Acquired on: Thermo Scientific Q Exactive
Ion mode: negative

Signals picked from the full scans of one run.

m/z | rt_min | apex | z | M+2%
125.036 | 16.63 | 6.2e4 | - | -
141.067 | 16.63 | 6.0e4 | - | -
196.073 | 16.63 | 5.9e4 | - | -
125.072 | 16.63 | 5.8e4 | - | -
167.083 | 16.63 | 5.0e4 | - | -
150.067 | 16.63 | 5.0e4 | - | -
139.051 | 16.63 | 4.8e4 | - | -
112.051 | 16.63 | 4.8e4 | - | -
197.093 | 16.63 | 4.1e4 | - | -
155.083 | 16.63 | 4.1e4 | - | -
109.030 | 16.63 | 3.5e4 | - | -
166.062 | 16.63 | 3.4e4 | - | -
215.051 | 16.63 | 3.3e4 | - | -
140.964 | 16.66 | 1.0e5 | - | -
269.212 | 16.72 | 7.6e4 | - | -
271.228 | 16.72 | 5.0e4 | - | -
173.957 | 16.73 | 8.6e4 | - | -
94.951 | 16.75 | 5.8e4 | - | -
196.905 | 16.75 | 4.6e4 | - | -
96.960 | 16.77 | 3.4e5 | - | -
141.070 | 16.80 | 1.0e5 | - | -
155.063 | 16.80 | 8.6e4 | - | -
98.974 | 16.80 | 4.5e4 | - | -
165.041 | 16.81 | 3.0e4 | - | -
124.052 | 16.83 | 1.7e5 | - | -
116.035 | 16.83 | 1.2e5 | - | -
92.034 | 16.83 | 8.8e4 | - | -
118.051 | 16.83 | 8.5e4 | - | -
124.040 | 16.83 | 7.9e4 | - | -
100.004 | 16.83 | 6.8e4 | - | -
90.028 | 16.83 | 6.5e4 | - | -
130.051 | 16.83 | 6.4e4 | - | -
131.091 | 16.83 | 6.3e4 | - | -
144.067 | 16.83 | 5.7e4 | - | -
191.113 | 16.83 | 5.5e4 | - | -
127.997 | 16.83 | 3.5e4 | - | -
172.098 | 16.83 | 3.5e4 | - | -
154.940 | 16.86 | 8.2e4 | - | -
125.055 | 16.86 | 3.0e4 | - | -
165.040 | 16.88 | 3.0e4 | - | -
271.228 | 16.96 | 6.9e4 | - | -
98.974 | 16.96 | 5.2e4 | - | -
140.963 | 16.99 | 1.1e5 | - | -
124.052 | 17.03 | 1.8e5 | - | -
269.212 | 17.03 | 8.7e4 | - | -
164.072 | 17.03 | 8.4e4 | - | -
224.166 | 17.03 | 6.8e4 | - | -
131.091 | 17.03 | 5.5e4 | - | -
271.228 | 17.03 | 5.2e4 | - | -
173.118 | 17.03 | 4.7e4 | - | -
172.098 | 17.03 | 3.4e4 | - | -
155.064 | 17.05 | 8.0e4 | - | -
173.957 | 17.08 | 1.0e5 | - | -
141.071 | 17.11 | 1.0e5 | - | -
97.000 | 17.11 | 7.7e4 | - | -
157.006 | 17.14 | 9.9e4 | 1 | -
92.034 | 17.14 | 6.1e4 | - | -
158.082 | 17.16 | 4.7e4 | - | -
125.055 | 17.16 | 3.7e4 | - | -
140.964 | 17.18 | 7.5e4 | - | -
95.011 | 17.19 | 4.7e4 | - | -
165.041 | 17.21 | 3.2e4 | - | -
154.940 | 17.22 | 8.4e4 | - | -
124.052 | 17.25 | 1.4e5 | - | -
118.051 | 17.25 | 7.9e4 | - | -
92.034 | 17.25 | 7.5e4 | - | -
130.051 | 17.25 | 5.4e4 | - | -
77.015 | 17.25 | 4.6e4 | - | -
144.067 | 17.25 | 3.9e4 | - | -
111.020 | 17.26 | 3.0e5 | - | -
131.091 | 17.26 | 4.8e4 | - | -
125.036 | 17.26 | 3.9e4 | - | -
269.212 | 17.27 | 1.5e5 | - | -
297.243 | 17.27 | 7.8e4 | - | -
213.150 | 17.27 | 7.4e4 | - | -
271.228 | 17.27 | 7.0e4 | - | -
346.260 | 17.27 | 6.0e4 | - | -
391.021 | 17.27 | 3.6e4 | - | -
236.953 | 17.28 | 2.1e5 | - | -
140.964 | 17.29 | 9.1e4 | - | -
141.071 | 17.29 | 8.2e4 | - | -
196.903 | 17.29 | 6.5e4 | - | -
273.883 | 17.31 | 3.8e4 | - | -
272.883 | 17.33 | 1.9e5 | - | -
192.911 | 17.35 | 1.4e5 | - | -
98.974 | 17.36 | 4.3e4 | - | -
120.987 | 17.40 | 3.3e4 | - | -
389.291 | 17.41 | 3.3e5 | 1 | -
140.964 | 17.41 | 9.5e4 | - | -
138.971 | 17.42 | 7.1e4 | - | -
124.052 | 17.43 | 1.8e5 | - | -
269.212 | 17.43 | 1.0e5 | - | -
164.072 | 17.43 | 8.0e4 | - | -
297.244 | 17.43 | 7.0e4 | - | -
271.228 | 17.43 | 6.6e4 | - | -
191.113 | 17.43 | 6.0e4 | - | -
158.082 | 17.43 | 4.1e4 | - | -
175.118 | 17.43 | 3.7e4 | - | -
155.064 | 17.45 | 6.8e4 | - | -
97.001 | 17.45 | 5.9e4 | - | -
118.051 | 17.48 | 5.7e4 | - | -
208.935 | 17.49 | 9.2e4 | - | -
151.061 | 17.54 | 7.0e4 | - | -
346.260 | 17.54 | 6.2e4 | - | -
97.001 | 17.54 | 6.1e4 | - | -
165.078 | 17.54 | 5.9e4 | - | -
138.067 | 17.54 | 4.4e4 | - | -
165.067 | 17.54 | 4.0e4 | - | -
188.905 | 17.54 | 3.4e4 | - | -
141.067 | 17.54 | 3.1e4 | - | -
168.078 | 17.54 | 3.1e4 | - | -
152.083 | 17.54 | 3.0e4 | - | -
224.166 | 17.58 | 7.8e4 | - | -
99.047 | 17.58 | 4.4e4 | - | -
127.948 | 17.58 | 3.8e4 | - | -
140.964 | 17.60 | 9.3e4 | - | -
314.931 | 17.60 | 3.0e4 | - | -
95.976 | 17.63 | 9.4e4 | - | -
96.939 | 17.64 | 6.1e4 | - | -
313.931 | 17.65 | 1.6e5 | - | -
278.000 | 17.65 | 1.0e5 | - | -
237.950 | 17.66 | 8.3e4 | - | -
130.061 | 17.72 | 1.4e5 | - | -
155.063 | 17.72 | 8.7e4 | - | -
165.078 | 17.72 | 8.1e4 | - | -
111.057 | 17.72 | 4.5e4 | - | -
138.067 | 17.72 | 3.9e4 | - | -
132.057 | 17.72 | 3.6e4 | - | -
135.051 | 17.73 | 6.5e4 | - | -
210.932 | 17.73 | 3.6e4 | - | -
154.940 | 17.74 | 9.2e4 | - | -
140.963 | 17.74 | 8.2e4 | - | -
76.970 | 17.76 | 2.3e5 | - | -
271.228 | 17.77 | 4.0e4 | - | -
165.041 | 17.77 | 3.2e4 | - | -
155.064 | 17.79 | 1.0e5 | - | -
95.010 | 17.80 | 8.2e4 | - | -
76.970 | 17.81 | 2.5e5 | - | -
157.006 | 17.81 | 1.1e5 | - | -
94.951 | 17.81 | 7.9e4 | - | -
157.976 | 17.81 | 4.9e4 | - | -
232.925 | 17.84 | 4.8e4 | - | -
200.023 | 17.84 | 3.7e4 | - | -
232.979 | 17.85 | 2.3e5 | - | -
173.957 | 17.87 | 1.5e5 | - | -
95.011 | 17.87 | 8.9e4 | - | -
141.071 | 17.87 | 7.7e4 | - | -
227.005 | 17.87 | 4.9e4 | - | -
459.327 | 17.88 | 2.0e5 | 1 | -
166.984 | 17.88 | 1.6e5 | - | -
155.064 | 17.89 | 1.0e5 | - | -
519.348 | 17.89 | 7.7e4 | 1 | -
522.322 | 17.89 | 5.7e4 | - | -
269.212 | 17.90 | 9.5e4 | - | -
271.228 | 17.90 | 5.5e4 | - | -
213.964 | 17.90 | 5.0e4 | - | -
196.994 | 17.92 | 1.3e5 | - | -
336.898 | 17.93 | 8.7e4 | - | -
156.944 | 17.93 | 3.8e4 | - | -
96.985 | 17.94 | 5.0e4 | - | -
117.056 | 17.96 | 2.6e5 | - | -
98.025 | 17.96 | 2.5e5 | - | -
124.052 | 17.96 | 2.1e5 | - | -
116.035 | 17.96 | 1.5e5 | - | -
130.051 | 17.96 | 1.0e5 | - | -
92.034 | 17.96 | 1.0e5 | - | -
90.028 | 17.96 | 8.6e4 | - | -
144.067 | 17.96 | 6.9e4 | - | -
271.228 | 17.96 | 5.6e4 | - | -
121.073 | 17.96 | 5.4e4 | - | -
224.166 | 17.96 | 4.9e4 | - | -
197.012 | 17.96 | 4.3e4 | - | -
89.051 | 17.96 | 3.9e4 | - | -
95.980 | 18.01 | 3.2e5 | - | -
76.970 | 18.01 | 2.9e5 | - | -
136.991 | 18.01 | 1.9e5 | - | -
157.006 | 18.01 | 1.1e5 | - | -
154.939 | 18.01 | 9.3e4 | - | -
96.977 | 18.02 | 2.2e5 | - | -
174.955 | 18.02 | 1.1e5 | - | -
140.963 | 18.02 | 6.6e4 | - | -
155.947 | 18.05 | 5.5e4 | - | -
430.390 | 18.06 | 1.8e5 | 1 | -
157.006 | 18.06 | 1.1e5 | - | -
94.951 | 18.06 | 9.0e4 | - | -
402.359 | 18.07 | 8.8e4 | 1 | -
155.063 | 18.08 | 9.0e4 | - | -
95.010 | 18.08 | 7.7e4 | - | -
141.070 | 18.18 | 4.7e4 | - | -
154.940 | 18.20 | 8.4e4 | - | -
140.964 | 18.20 | 6.4e4 | - | -
94.951 | 18.20 | 6.1e4 | - | -
155.063 | 18.23 | 8.0e4 | - | -
141.071 | 18.23 | 6.2e4 | - | -
95.010 | 18.23 | 6.0e4 | - | -
140.964 | 18.27 | 5.8e4 | - | -
94.951 | 18.27 | 4.9e4 | - | -
380.905 | 18.45 | 4.8e4 | - | -
275.935 | 18.45 | 3.2e4 | - | -
154.940 | 18.47 | 7.3e4 | - | -
94.951 | 18.47 | 6.0e4 | - | -
86.000 | 18.49 | 3.3e5 | - | -
155.064 | 18.51 | 6.7e4 | - | -
95.010 | 18.51 | 5.9e4 | - | -
141.071 | 18.51 | 5.2e4 | - | -
96.977 | 18.52 | 1.5e5 | - | -
301.932 | 18.58 | 3.6e4 | - | -
248.973 | 18.62 | 4.4e4 | - | -
154.941 | 18.64 | 5.9e4 | - | -
94.951 | 18.64 | 5.8e4 | - | -
83.001 | 18.66 | 3.8e4 | - | -
155.064 | 18.68 | 6.8e4 | - | -
302.928 | 18.75 | 7.6e4 | - | -
83.050 | 18.87 | 3.1e4 | - | -
95.011 | 18.90 | 5.5e4 | - | -
83.049 | 18.91 | 4.2e4 | - | -
154.941 | 18.94 | 5.0e4 | - | -
140.964 | 18.94 | 5.0e4 | - | -
141.071 | 19.04 | 5.1e4 | - | -
141.070 | 19.15 | 6.3e4 | - | -
140.963 | 19.19 | 6.5e4 | - | -
83.001 | 19.20 | 4.4e4 | - | -
155.064 | 19.29 | 4.7e4 | - | -
83.001 | 19.33 | 3.2e4 | - | -
154.941 | 19.35 | 3.6e4 | - | -
83.049 | 19.37 | 4.2e4 | - | -
141.071 | 19.41 | 7.1e4 | - | -
83.001 | 19.45 | 4.2e4 | - | -
140.963 | 19.46 | 7.2e4 | - | -
173.957 | 19.54 | 3.8e4 | - | -
140.963 | 19.55 | 7.5e4 | - | -
141.071 | 19.58 | 7.4e4 | - | -
83.049 | 19.61 | 3.7e4 | - | -
155.063 | 19.61 | 3.5e4 | - | -
141.070 | 19.65 | 7.7e4 | - | -
140.963 | 19.71 | 8.1e4 | - | -
83.001 | 19.71 | 4.3e4 | - | -
154.940 | 19.71 | 3.8e4 | - | -
